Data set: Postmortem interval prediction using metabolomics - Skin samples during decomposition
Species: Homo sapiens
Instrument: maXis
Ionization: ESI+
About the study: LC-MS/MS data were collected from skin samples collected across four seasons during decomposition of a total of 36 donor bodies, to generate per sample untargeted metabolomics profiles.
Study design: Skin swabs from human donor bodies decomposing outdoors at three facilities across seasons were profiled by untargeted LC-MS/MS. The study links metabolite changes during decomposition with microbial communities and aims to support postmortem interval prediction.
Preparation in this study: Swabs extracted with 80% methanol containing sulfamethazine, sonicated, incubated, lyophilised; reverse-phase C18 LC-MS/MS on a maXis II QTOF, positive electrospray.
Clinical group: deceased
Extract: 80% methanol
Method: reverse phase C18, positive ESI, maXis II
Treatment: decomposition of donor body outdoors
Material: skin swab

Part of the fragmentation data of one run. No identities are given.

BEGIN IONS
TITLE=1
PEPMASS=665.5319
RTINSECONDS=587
175.139 27
215.123 15
216.166 12
226.947 24
265.137 17
266.005 9
304.913 14
321.156 9
322.152 10
323.016 10
323.146 12
325.201 10
327.053 9
331.201 14
337.073 8
337.113 17
347.162 15
351.171 15
352.358 10
362.917 8
365.121 33
385.251 9
389.069 13
397.001 13
401.131 9
401.216 16
463.134 12
505.281 9
583.008 8
602.535 8
622.483 11
663.378 10
663.470 8
663.533 16
665.536 100
END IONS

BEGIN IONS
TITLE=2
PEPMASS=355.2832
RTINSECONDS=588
145.024 100
218.194 70
233.067 59
334.178 49
353.264 52
END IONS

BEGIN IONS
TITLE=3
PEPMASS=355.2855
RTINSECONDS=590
82.946 65
206.128 15
216.247 51
216.922 100
218.918 46
218.979 40
221.081 49
280.741 20
296.913 32
315.233 49
330.882 38
339.286 54
352.974 43
END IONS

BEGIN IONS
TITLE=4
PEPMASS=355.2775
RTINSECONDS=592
158.956 11
216.896 5
218.907 5
218.932 18
219.996 13
226.940 9
231.065 10
353.224 6
355.280 100
END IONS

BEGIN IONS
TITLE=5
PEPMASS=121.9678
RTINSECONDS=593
103.957 11
121.971 100
END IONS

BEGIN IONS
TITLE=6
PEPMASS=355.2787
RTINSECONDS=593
82.940 8
181.047 5
216.920 7
218.906 5
226.922 6
226.951 7
230.132 5
353.076 13
353.147 7
353.211 6
355.282 100
END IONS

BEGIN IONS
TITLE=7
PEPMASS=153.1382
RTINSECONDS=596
152.027 10
153.115 9
153.142 100
END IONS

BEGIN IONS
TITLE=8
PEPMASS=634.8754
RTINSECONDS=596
90.978 20
117.094 29
158.940 17
158.968 19
225.900 23
226.957 100
228.958 15
254.767 16
280.886 18
288.921 17
289.904 23
308.905 28
319.116 26
329.177 17
337.107 15
338.097 32
362.940 50
364.917 22
430.380 22
430.902 50
431.368 19
431.784 8
431.899 18
431.931 8
436.450 21
447.282 9
494.464 12
495.721 23
497.211 13
497.748 6
498.820 17
498.906 74
565.885 16
566.900 28
569.385 12
574.682 26
END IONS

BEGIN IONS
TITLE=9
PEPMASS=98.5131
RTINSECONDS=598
74.944 49
87.011 63
96.014 100
97.011 78
END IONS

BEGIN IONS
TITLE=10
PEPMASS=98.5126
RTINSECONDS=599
78.003 79
82.997 74
87.005 100
END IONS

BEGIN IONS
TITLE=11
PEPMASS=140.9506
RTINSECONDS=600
83.934 9
88.932 7
88.954 11
89.919 13
89.942 10
90.937 7
90.953 20
97.977 10
99.948 8
100.939 6
108.956 8
109.085 9
110.965 13
113.966 47
116.977 19
117.961 12
118.939 9
124.956 16
125.938 10
125.957 11
129.967 10
130.969 7
131.931 8
131.973 54
135.935 6
135.971 8
140.952 100
END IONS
